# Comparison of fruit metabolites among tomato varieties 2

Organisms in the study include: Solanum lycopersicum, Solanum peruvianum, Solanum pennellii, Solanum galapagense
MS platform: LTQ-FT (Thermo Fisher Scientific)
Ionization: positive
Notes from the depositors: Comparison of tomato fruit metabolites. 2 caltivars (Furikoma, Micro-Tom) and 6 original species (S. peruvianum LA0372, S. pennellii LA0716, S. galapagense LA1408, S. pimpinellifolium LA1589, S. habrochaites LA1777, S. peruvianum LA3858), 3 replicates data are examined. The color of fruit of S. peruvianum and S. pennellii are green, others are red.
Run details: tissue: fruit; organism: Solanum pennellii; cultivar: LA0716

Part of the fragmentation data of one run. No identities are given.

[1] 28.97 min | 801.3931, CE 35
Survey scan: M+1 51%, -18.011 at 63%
(543.378 39)
(595.591 55)
(597.648 29)
(602.288 47)
(626.340 33)
(639.360 97)
(649.615 100)
(661.157 58)
(671.046 59)
(710.539 50)
(723.087 29)
(731.226 35)
(736.528 36)
(783.174 62)

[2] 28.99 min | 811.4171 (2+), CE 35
(666.234 7)
(666.984 5)
(679.829 7)
(680.483 49)
(722.808 9)
(727.911 5)
(736.932 100)
(788.578 21)
(793.705 9)
(1066.464 5)
(1164.483 7)
(1165.567 16)
(1166.531 5)
(1222.572 9)

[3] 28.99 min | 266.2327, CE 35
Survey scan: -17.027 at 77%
(166.013 17)
(167.090 6)
(174.102 8)
(202.011 56)
(203.147 5)
(222.246 7)
(223.058 4)
(237.945 100)
(249.123 60)
(257.064 4)
(258.115 6)

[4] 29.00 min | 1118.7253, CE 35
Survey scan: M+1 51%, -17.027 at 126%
(423.516 33)
(663.288 59)
(747.508 100)
(791.664 36)
(859.966 14)
(898.680 86)
(1099.929 31)

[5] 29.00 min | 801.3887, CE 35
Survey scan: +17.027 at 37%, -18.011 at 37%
(331.070 25)
(557.895 53)
(603.218 27)
(639.804 26)
(660.733 100)
(661.767 25)
(675.431 45)
(709.324 26)
(710.217 36)
(713.764 70)
(736.571 28)
(777.988 43)
(783.542 50)
(785.987 27)

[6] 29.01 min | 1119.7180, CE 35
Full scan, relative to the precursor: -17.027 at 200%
(335.378 27)
(462.518 38)
(606.163 34)
(609.385 25)
(665.488 10)
(702.886 13)
(760.246 91)
(795.565 17)
(811.328 29)
(919.434 93)
(925.325 100)
(1081.914 37)
(1086.960 89)
(1102.488 21)

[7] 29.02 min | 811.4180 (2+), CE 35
(666.255 10)
(680.296 49)
(681.020 12)
(722.901 14)
(728.172 6)
(736.828 100)
(737.504 25)
(788.453 20)
(793.593 10)
(1066.568 6)
(1164.507 8)
(1165.485 18)
(1166.515 6)
(1222.549 6)

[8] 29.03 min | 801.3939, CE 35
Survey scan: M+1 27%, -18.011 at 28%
(291.326 20)
(486.317 34)
(553.503 100)
(567.302 30)
(639.099 62)
(661.102 31)
(670.305 27)
(677.700 28)
(715.495 21)
(727.866 19)
(739.869 27)
(748.875 61)
(768.183 53)
(783.271 89)

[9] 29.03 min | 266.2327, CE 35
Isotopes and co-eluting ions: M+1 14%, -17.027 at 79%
(166.091 13)
(174.082 4)
(202.083 57)
(202.993 4)
(222.257 5)
(223.061 3)
(238.041 100)
(249.213 49)
(257.058 3)
(257.901 4)

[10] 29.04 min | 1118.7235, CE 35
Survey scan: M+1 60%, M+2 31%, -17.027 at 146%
(610.143 11)
(781.612 23)
(827.407 32)
(868.263 89)
(881.177 28)
(938.687 26)
(1037.373 46)
(1040.604 38)
(1067.350 14)
(1089.500 100)
(1100.710 45)

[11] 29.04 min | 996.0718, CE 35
(504.198 14)
(544.500 13)
(628.940 15)
(731.267 100)
(732.452 24)
(783.652 25)
(792.253 23)
(820.803 20)
(868.327 17)
(877.086 22)
(877.798 16)
(902.693 70)
(918.228 24)
(926.937 37)

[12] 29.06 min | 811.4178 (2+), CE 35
(666.195 13)
(680.230 49)
(680.998 18)
(722.759 15)
(728.033 10)
(736.765 100)
(737.464 34)
(788.551 30)
(793.591 11)
(1066.284 9)
(1164.699 11)
(1165.542 17)
(1166.579 8)
(1222.569 8)

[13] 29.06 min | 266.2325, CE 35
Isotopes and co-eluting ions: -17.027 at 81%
(166.030 11)
(167.078 6)
(174.048 6)
(202.018 50)
(203.180 4)
(222.194 5)
(223.080 4)
(238.025 100)
(239.150 4)
(249.148 41)

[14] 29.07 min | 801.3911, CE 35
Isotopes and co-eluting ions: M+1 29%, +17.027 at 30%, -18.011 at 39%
(477.339 54)
(553.903 33)
(621.388 41)
(639.507 68)
(654.180 73)
(671.373 37)
(713.858 44)
(727.895 64)
(731.785 44)
(735.346 34)
(736.322 75)
(738.183 34)
(768.947 100)
(783.278 69)

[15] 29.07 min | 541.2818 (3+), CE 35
(491.394 12)
(509.665 8)
(525.789 6)
(680.070 4)
(736.547 100)
(737.466 3)

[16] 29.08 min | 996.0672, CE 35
(497.769 8)
(504.294 16)
(731.218 100)
(732.361 10)
(783.055 9)
(792.183 30)
(792.890 14)
(820.699 15)
(853.354 8)
(877.355 37)
(902.689 53)
(910.721 8)
(926.700 15)
(935.643 8)

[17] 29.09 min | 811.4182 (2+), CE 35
(666.191 8)
(666.921 7)
(679.864 13)
(680.512 58)
(722.797 10)
(736.773 100)
(737.505 35)
(788.323 14)
(789.002 9)
(793.765 10)
(1066.467 9)
(1164.737 9)
(1165.533 22)
(1222.552 9)

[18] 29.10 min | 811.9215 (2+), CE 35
(666.112 9)
(666.966 15)
(680.152 23)
(680.946 46)
(723.533 14)
(736.637 32)
(737.471 100)
(788.869 22)
(794.480 9)
(802.691 6)
(1067.436 6)
(1164.714 6)
(1165.512 11)
(1166.510 17)

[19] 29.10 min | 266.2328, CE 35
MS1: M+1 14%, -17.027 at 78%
(166.034 14)
(167.092 6)
(173.940 8)
(201.951 61)
(220.246 3)
(222.200 6)
(223.046 6)
(229.964 3)
(237.964 100)
(238.957 4)
(248.966 64)
(257.967 5)

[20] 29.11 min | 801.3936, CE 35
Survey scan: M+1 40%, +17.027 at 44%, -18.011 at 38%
(590.292 30)
(595.170 86)
(617.723 43)
(660.727 77)
(661.877 76)
(687.403 54)
(701.312 27)
(713.915 97)
(723.654 35)
(727.502 32)
(749.067 98)
(756.811 100)
(757.554 36)
(783.342 96)

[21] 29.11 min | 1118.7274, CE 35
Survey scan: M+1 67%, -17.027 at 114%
(535.199 71)
(674.962 40)
(890.400 42)
(946.900 32)
(956.046 45)
(978.103 67)
(990.678 100)
(1034.779 36)
(1098.246 55)

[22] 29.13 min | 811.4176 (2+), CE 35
(666.264 12)
(680.251 40)
(681.009 14)
(722.862 10)
(728.001 6)
(736.939 100)
(737.857 5)
(788.471 18)
(793.570 8)
(1066.473 6)
(1164.464 6)
(1165.522 16)
(1166.526 5)
(1222.588 6)

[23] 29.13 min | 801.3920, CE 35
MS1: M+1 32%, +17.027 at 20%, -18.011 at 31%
(331.282 66)
(555.018 47)
(577.395 34)
(661.098 36)
(670.878 59)
(695.486 59)
(719.242 44)
(727.568 100)
(736.382 83)
(741.284 35)
(749.064 50)
(751.927 43)
(769.261 38)
(783.001 91)

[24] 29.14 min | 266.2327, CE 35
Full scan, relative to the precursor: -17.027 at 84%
(167.140 6)
(173.985 6)
(201.981 46)
(203.022 3)
(222.142 4)
(222.976 7)
(237.957 100)
(249.034 59)
(257.127 4)
(257.929 3)

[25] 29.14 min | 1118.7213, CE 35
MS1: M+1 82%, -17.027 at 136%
(362.315 49)
(485.144 18)
(588.179 10)
(909.113 100)
(1089.081 47)

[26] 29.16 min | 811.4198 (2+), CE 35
(666.504 14)
(680.208 47)
(680.973 17)
(722.842 13)
(723.541 5)
(736.741 100)
(737.486 33)
(788.531 21)
(793.584 9)
(1066.388 7)
(1164.557 9)
(1165.549 18)
(1166.479 6)
(1222.538 6)

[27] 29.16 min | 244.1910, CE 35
(226.160 100)

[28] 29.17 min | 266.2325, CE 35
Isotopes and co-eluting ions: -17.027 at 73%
(138.027 4)
(166.095 9)
(167.011 8)
(174.022 4)
(202.045 50)
(222.123 5)
(223.081 4)
(238.042 100)
(249.242 29)
(257.121 4)

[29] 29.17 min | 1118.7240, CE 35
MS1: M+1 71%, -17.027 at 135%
(743.644 94)
(873.833 100)
(912.424 13)
(944.630 37)
(971.262 39)
(1074.395 38)

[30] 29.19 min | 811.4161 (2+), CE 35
(666.177 12)
(679.951 14)
(680.699 46)
(722.964 21)
(736.734 100)
(737.468 31)
(788.463 20)
(793.714 10)
(1065.548 5)
(1066.625 8)
(1164.521 9)
(1165.568 19)
(1166.534 7)
(1222.470 7)

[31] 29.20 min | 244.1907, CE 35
(226.210 100)

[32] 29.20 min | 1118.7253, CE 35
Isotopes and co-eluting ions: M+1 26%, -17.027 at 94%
(357.062 90)
(378.369 63)
(795.315 64)
(839.299 71)
(942.671 32)
(954.665 34)
(971.586 100)
(1074.277 76)

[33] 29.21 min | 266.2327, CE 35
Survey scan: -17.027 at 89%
(165.976 14)
(167.057 11)
(174.057 11)
(202.063 68)
(203.064 4)
(222.085 4)
(223.055 4)
(225.015 5)
(230.963 3)
(238.003 100)
(249.097 62)

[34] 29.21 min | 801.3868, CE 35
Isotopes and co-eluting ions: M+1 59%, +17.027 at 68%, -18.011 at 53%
(502.450 43)
(559.082 78)
(572.927 39)
(637.246 35)
(639.404 28)
(645.457 39)
(651.520 48)
(661.217 51)
(714.052 37)
(742.990 37)
(757.436 100)
(766.040 43)
(773.554 56)
(783.466 59)

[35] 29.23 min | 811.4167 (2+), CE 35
(666.212 17)
(680.218 46)
(680.929 21)
(722.810 14)
(723.505 6)
(728.079 7)
(736.773 100)
(737.455 33)
(788.530 18)
(794.099 9)
(1066.407 7)
(1164.572 8)
(1165.495 16)
(1222.573 9)

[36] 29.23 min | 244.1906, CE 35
(226.154 100)

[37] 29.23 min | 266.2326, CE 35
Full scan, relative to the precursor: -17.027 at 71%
(166.092 10)
(167.123 6)
(174.141 8)
(202.080 45)
(237.983 100)
(239.120 4)
(249.263 24)

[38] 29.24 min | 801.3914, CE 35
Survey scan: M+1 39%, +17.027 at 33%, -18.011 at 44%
(294.747 30)
(396.435 29)
(408.363 44)
(413.028 47)
(537.309 34)
(650.836 52)
(682.223 53)
(705.671 32)
(713.912 28)
(723.302 25)
(727.988 89)
(736.160 28)
(755.625 32)
(783.485 100)

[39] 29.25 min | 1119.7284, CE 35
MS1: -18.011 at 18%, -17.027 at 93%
(663.613 24)
(694.491 13)
(768.876 18)
(809.115 7)
(912.324 30)
(929.154 9)
(957.218 10)
(1031.465 43)
(1060.197 14)
(1095.093 100)
(1100.961 9)
(1104.761 71)

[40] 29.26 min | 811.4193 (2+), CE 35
(666.237 10)
(667.018 3)
(680.373 53)
(722.934 14)
(728.511 3)
(736.974 100)
(788.331 12)
(788.958 7)
(793.604 8)
(1066.451 6)
(1164.509 7)
(1165.551 16)
(1166.495 5)
(1222.552 5)

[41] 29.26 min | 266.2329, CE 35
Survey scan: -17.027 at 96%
(165.997 9)
(166.898 7)
(174.128 9)
(195.069 4)
(202.112 55)
(222.200 5)
(223.071 5)
(230.266 3)
(238.082 100)
(249.229 72)
(257.269 5)

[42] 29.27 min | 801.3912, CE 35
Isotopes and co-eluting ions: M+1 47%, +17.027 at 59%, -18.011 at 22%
(293.086 45)
(375.977 44)
(609.243 48)
(647.851 77)
(678.157 33)
(693.241 53)
(710.763 58)
(719.667 77)
(727.738 45)
(743.886 48)
(769.179 43)
(782.709 100)
(783.663 57)
(791.921 42)

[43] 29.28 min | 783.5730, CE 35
(371.346 13)
(409.255 13)
(477.353 27)
(495.403 22)
(502.942 11)
(521.288 16)
(585.568 13)
(603.419 18)
(621.404 46)
(639.217 35)
(695.424 11)
(729.551 10)
(747.115 41)
(765.332 100)

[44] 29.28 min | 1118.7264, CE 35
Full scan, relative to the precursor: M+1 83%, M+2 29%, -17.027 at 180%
(502.119 10)
(609.395 50)
(680.552 100)
(735.329 25)
(806.324 73)
(1011.866 64)
(1043.354 17)
(1085.352 50)
(1086.345 14)
(1098.981 31)
(1100.216 74)

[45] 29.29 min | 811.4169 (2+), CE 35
(666.502 12)
(680.314 41)
(681.084 11)
(723.015 12)
(728.142 6)
(736.918 100)
(737.963 7)
(788.307 16)
(788.985 9)
(793.691 9)
(1066.473 6)
(1164.505 8)
(1165.563 12)
(1222.411 8)

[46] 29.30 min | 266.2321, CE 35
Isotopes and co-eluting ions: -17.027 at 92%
(166.072 11)
(167.072 4)
(173.996 7)
(195.067 5)
(202.029 43)
(237.944 100)
(238.955 3)
(249.137 55)
(257.729 3)

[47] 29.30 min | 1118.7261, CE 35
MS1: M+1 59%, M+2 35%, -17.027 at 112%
(732.372 70)
(772.540 34)
(776.643 46)
(862.333 11)
(874.202 20)
(929.930 100)
(956.412 33)
(1100.377 94)

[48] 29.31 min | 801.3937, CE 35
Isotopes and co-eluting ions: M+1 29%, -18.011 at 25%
(316.226 43)
(397.477 31)
(493.123 33)
(612.349 83)
(631.393 54)
(649.200 30)
(651.090 33)
(681.283 35)
(688.341 100)
(713.883 43)
(720.585 34)
(736.337 69)
(749.107 54)
(783.282 86)

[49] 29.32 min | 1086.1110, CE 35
(548.831 22)
(710.300 36)
(713.900 94)
(766.828 100)
(777.956 63)
(811.273 42)
(890.907 19)
(923.999 53)
(944.791 36)
(972.573 20)
(980.469 45)
(1013.281 20)
(1029.766 30)
(1044.628 86)

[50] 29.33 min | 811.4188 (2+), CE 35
(666.157 14)
(680.189 49)
(680.934 23)
(722.917 21)
(728.199 10)
(736.774 100)
(737.541 36)
(788.384 20)
(793.584 10)
(802.060 7)
(1066.477 8)
(1164.526 9)
(1165.529 21)
(1222.555 10)

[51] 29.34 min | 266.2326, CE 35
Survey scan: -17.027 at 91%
(138.077 7)
(166.081 11)
(167.090 6)
(174.051 8)
(202.043 62)
(222.098 6)
(237.983 100)
(239.010 4)
(249.199 75)
(257.857 3)

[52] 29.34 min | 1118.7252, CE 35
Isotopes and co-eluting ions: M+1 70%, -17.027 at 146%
(595.085 20)
(606.747 11)
(682.400 25)
(850.776 29)
(956.865 23)
(959.552 45)
(971.743 12)
(1036.986 47)
(1082.460 28)
(1092.016 100)
(1100.524 6)

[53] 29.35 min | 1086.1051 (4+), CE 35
(713.872 28)
(766.889 15)
(867.533 14)
(1029.102 27)
(1044.566 38)
(1209.561 45)
(1228.617 12)
(1337.173 13)
(1393.686 26)
(1404.765 100)
(1426.597 18)
(1427.640 20)
(1457.806 23)
(1566.151 47)

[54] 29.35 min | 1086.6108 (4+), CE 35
(710.604 19)
(714.084 40)
(766.824 22)
(767.544 31)
(777.853 19)
(1029.764 27)
(1045.048 56)
(1209.518 40)
(1210.498 26)
(1404.931 100)
(1405.696 48)
(1458.084 21)
(1566.547 64)
(1567.289 58)

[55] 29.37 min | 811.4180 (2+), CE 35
(665.988 6)
(666.633 12)
(679.847 10)
(680.517 57)
(722.750 14)
(723.522 7)
(727.998 6)
(736.732 100)
(737.465 30)
(788.436 25)
(1066.470 8)
(1164.542 9)
(1165.535 16)
(1222.552 10)

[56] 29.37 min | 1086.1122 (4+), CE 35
(605.432 17)
(710.355 11)
(714.166 21)
(766.981 25)
(777.858 19)
(936.861 12)
(947.858 12)
(1029.788 12)
(1044.726 23)
(1209.503 28)
(1264.365 12)
(1404.984 100)
(1461.494 12)
(1566.616 84)

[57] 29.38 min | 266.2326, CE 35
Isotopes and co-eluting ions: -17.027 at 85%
(166.087 14)
(167.071 8)
(174.012 6)
(202.035 58)
(222.182 6)
(237.941 100)
(248.313 7)
(249.153 34)

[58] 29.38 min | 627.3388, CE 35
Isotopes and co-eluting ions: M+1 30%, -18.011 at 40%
(194.952 11)
(383.151 12)
(413.264 9)
(415.333 81)
(429.203 8)
(463.530 8)
(465.471 18)
(481.261 9)
(546.139 11)
(595.321 25)
(606.252 9)
(609.405 100)
(610.274 9)
(617.707 11)

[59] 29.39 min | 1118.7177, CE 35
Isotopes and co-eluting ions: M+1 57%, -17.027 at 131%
(338.977 13)
(655.424 13)
(761.346 4)
(838.529 25)
(955.985 100)
(956.862 16)
(971.447 13)
(1037.691 24)
(1074.536 8)
(1082.552 44)
(1100.194 43)
(1101.153 41)

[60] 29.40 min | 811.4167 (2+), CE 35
(666.561 16)
(680.251 46)
(681.025 16)
(722.846 13)
(728.088 7)
(736.819 100)
(737.500 24)
(788.437 23)
(793.643 11)
(1065.456 6)
(1066.452 8)
(1164.703 10)
(1165.538 15)
(1222.520 8)

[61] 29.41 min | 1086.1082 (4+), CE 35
(713.893 24)
(769.600 18)
(778.099 33)
(948.529 16)
(1029.714 37)
(1045.000 58)
(1209.572 26)
(1210.500 20)
(1394.596 23)
(1405.036 83)
(1405.710 56)
(1458.296 19)
(1566.285 17)
(1567.103 100)

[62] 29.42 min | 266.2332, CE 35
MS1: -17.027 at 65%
(166.065 16)
(166.947 7)
(174.005 9)
(201.952 69)
(203.005 4)
(221.146 4)
(222.263 3)
(223.090 7)
(238.000 100)
(248.168 10)
(249.042 81)

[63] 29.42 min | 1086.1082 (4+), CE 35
(548.921 15)
(713.919 27)
(777.908 26)
(834.322 19)
(923.643 22)
(1028.934 25)
(1029.625 14)
(1209.579 22)
(1337.185 14)
(1393.668 19)
(1404.601 100)
(1426.707 32)
(1457.630 20)
(1566.198 73)

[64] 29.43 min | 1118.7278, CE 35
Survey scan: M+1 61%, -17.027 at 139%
(501.167 59)
(513.291 100)
(681.462 15)
(745.226 37)
(791.451 35)
(870.041 27)
(957.227 37)
(1032.754 65)
(1100.843 25)

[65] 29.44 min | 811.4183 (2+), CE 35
(665.957 6)
(666.651 10)
(679.822 18)
(680.496 41)
(722.780 13)
(736.699 100)
(737.445 29)
(788.272 18)
(789.052 7)
(793.713 8)
(1066.449 7)
(1164.483 10)
(1165.536 17)
(1222.543 7)

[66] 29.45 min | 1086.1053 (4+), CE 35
(605.396 12)
(713.917 15)
(766.983 23)
(778.025 29)
(948.473 13)
(1029.318 25)
(1044.793 41)
(1209.516 18)
(1210.668 12)
(1393.880 33)
(1404.503 20)
(1405.130 70)
(1457.784 11)
(1566.651 100)

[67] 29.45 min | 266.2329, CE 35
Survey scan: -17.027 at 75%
(166.107 15)
(167.008 7)
(173.956 6)
(175.134 5)
(202.010 59)
(222.157 7)
(223.150 5)
(238.040 100)
(248.250 10)
(249.184 59)

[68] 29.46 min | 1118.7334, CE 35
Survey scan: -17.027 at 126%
(792.057 100)
(888.005 7)
(1048.029 51)
(1080.627 45)

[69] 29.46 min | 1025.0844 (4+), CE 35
(400.358 26)
(466.673 31)
(477.533 40)
(651.401 50)
(716.227 15)
(764.593 25)
(850.470 57)
(896.673 30)
(999.667 58)
(1006.681 82)
(1162.471 100)
(1199.214 33)
(1288.653 17)
(1293.089 39)

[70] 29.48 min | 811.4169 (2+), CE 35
(666.224 12)
(680.240 62)
(680.951 16)
(722.792 10)
(727.963 9)
(736.765 100)
(737.591 42)
(788.316 15)
(789.072 7)
(793.718 13)
(1066.441 11)
(1164.503 8)
(1165.481 19)
(1222.475 11)

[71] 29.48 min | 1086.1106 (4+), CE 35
(713.780 19)
(767.037 23)
(778.118 39)
(948.184 14)
(1029.420 14)
(1030.054 16)
(1044.846 45)
(1209.526 26)
(1210.583 18)
(1228.754 17)
(1394.451 16)
(1404.942 95)
(1566.605 100)
(1567.530 19)

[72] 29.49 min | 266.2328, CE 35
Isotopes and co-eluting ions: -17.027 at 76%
(166.043 11)
(167.159 6)
(174.020 8)
(195.121 4)
(201.985 48)
(222.022 3)
(223.127 6)
(229.950 3)
(238.025 100)
(249.236 20)

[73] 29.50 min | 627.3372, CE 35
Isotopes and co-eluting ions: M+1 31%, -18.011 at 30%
(406.991 10)
(413.333 9)
(414.313 24)
(415.290 36)
(447.190 16)
(462.017 9)
(483.307 10)
(523.345 8)
(529.274 10)
(567.475 9)
(577.782 9)
(591.376 11)
(609.264 100)
(610.375 23)

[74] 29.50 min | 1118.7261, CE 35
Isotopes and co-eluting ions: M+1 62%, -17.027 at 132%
(647.328 100)
(676.314 40)
(795.194 37)
(880.180 30)
(956.032 41)

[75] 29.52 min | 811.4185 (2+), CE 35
(666.202 16)
(680.231 53)
(681.064 16)
(722.743 10)
(723.479 5)
(736.790 100)
(737.477 31)
(788.549 26)
(794.000 10)
(1066.415 8)
(1164.556 9)
(1165.477 21)
(1221.836 6)
(1222.626 7)

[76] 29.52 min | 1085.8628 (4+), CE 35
(710.435 20)
(714.084 34)
(767.073 37)
(778.081 51)
(1029.601 32)
(1044.729 54)
(1209.587 31)
(1393.860 46)
(1404.489 46)
(1405.218 91)
(1426.760 28)
(1458.370 44)
(1566.412 63)
(1567.046 100)

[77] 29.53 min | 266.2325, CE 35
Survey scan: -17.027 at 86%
(166.069 12)
(167.075 5)
(174.062 6)
(202.062 55)
(222.165 6)
(223.046 9)
(237.908 100)
(248.070 6)
(249.100 18)

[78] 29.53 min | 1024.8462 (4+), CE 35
(631.535 18)
(809.192 19)
(862.398 22)
(865.001 100)
(881.380 12)
(978.920 10)
(1007.783 49)
(1135.174 30)
(1189.512 24)
(1238.779 46)
(1248.210 23)
(1265.573 70)
(1371.797 64)
(1529.682 78)

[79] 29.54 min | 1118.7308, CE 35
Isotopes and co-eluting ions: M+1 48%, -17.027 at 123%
(582.473 60)
(829.766 14)
(926.127 24)
(977.547 72)
(984.305 21)
(989.747 23)
(1046.754 51)
(1100.493 28)
(1104.331 100)

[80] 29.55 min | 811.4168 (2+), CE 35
(666.510 11)
(680.344 50)
(722.988 11)
(728.092 6)
(736.897 100)
(737.920 5)
(788.492 16)
(793.684 7)
(1065.489 4)
(1066.483 5)
(1164.430 6)
(1165.510 14)
(1166.534 5)
(1222.543 6)

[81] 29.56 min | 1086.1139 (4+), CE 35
(605.495 19)
(713.866 23)
(714.562 15)
(767.040 20)
(778.232 33)
(1029.666 24)
(1044.909 49)
(1209.549 27)
(1394.004 21)
(1404.980 82)
(1405.873 37)
(1458.046 20)
(1566.265 25)
(1567.024 100)

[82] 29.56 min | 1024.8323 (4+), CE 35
(734.545 21)
(826.933 13)
(845.411 12)
(862.889 17)
(863.500 100)
(879.824 34)
(896.395 16)
(934.960 21)
(943.939 25)
(1127.133 31)
(1155.701 13)
(1239.497 16)
(1312.742 18)
(1401.569 20)

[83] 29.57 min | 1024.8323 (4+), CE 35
(491.266 31)
(604.758 24)
(696.562 100)
(735.292 26)
(802.835 100)
(833.469 18)
(874.252 73)
(949.055 75)
(974.834 59)
(992.546 45)
(1006.061 23)
(1007.616 54)
(1155.213 29)
(1239.257 66)

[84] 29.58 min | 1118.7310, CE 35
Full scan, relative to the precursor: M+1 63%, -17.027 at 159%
(510.285 88)
(538.990 26)
(556.482 18)
(713.158 37)
(835.562 46)
(957.347 44)
(1100.525 100)

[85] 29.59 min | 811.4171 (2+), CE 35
(666.652 8)
(680.004 14)
(680.605 35)
(723.042 12)
(728.067 5)
(736.932 100)
(788.540 18)
(793.415 5)
(794.018 5)
(1065.550 4)
(1066.494 7)
(1164.659 6)
(1165.583 14)
(1222.557 6)

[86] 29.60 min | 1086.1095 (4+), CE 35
(714.202 30)
(767.089 30)
(778.122 33)
(1029.625 26)
(1045.100 57)
(1209.622 31)
(1210.512 19)
(1229.514 18)
(1394.245 24)
(1405.261 100)
(1405.941 21)
(1458.353 22)
(1566.614 33)
(1567.413 89)

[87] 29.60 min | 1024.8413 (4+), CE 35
(352.552 16)
(588.478 9)
(656.599 20)
(664.461 12)
(676.383 19)
(734.611 13)
(767.670 33)
(845.236 7)
(863.354 84)
(896.422 81)
(989.329 100)
(1199.396 48)
(1200.617 11)
(1249.130 52)

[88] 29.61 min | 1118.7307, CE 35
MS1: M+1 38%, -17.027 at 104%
(464.431 75)
(639.879 51)
(644.182 95)
(696.475 24)
(777.299 70)
(988.533 61)
(1042.464 38)
(1100.807 100)

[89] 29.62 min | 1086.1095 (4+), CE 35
(713.960 31)
(777.863 20)
(891.212 15)
(1029.677 19)
(1044.574 39)
(1060.998 19)
(1209.680 48)
(1228.863 21)
(1393.661 15)
(1404.679 77)
(1426.634 17)
(1427.517 13)
(1457.601 30)
(1566.239 100)

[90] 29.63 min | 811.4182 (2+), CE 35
(666.241 13)
(680.284 58)
(680.921 17)
(722.719 14)
(723.434 8)
(736.730 100)
(737.553 49)
(788.501 23)
(793.623 11)
(1066.416 10)
(1164.462 9)
(1165.464 20)
(1166.546 6)
(1222.519 8)

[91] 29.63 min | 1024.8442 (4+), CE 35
(539.174 17)
(567.343 18)
(734.424 100)
(740.122 22)
(770.042 21)
(863.459 84)
(868.571 21)
(905.387 20)
(913.442 22)
(942.564 23)
(953.234 28)
(1087.344 26)
(1198.440 21)
(1248.920 22)
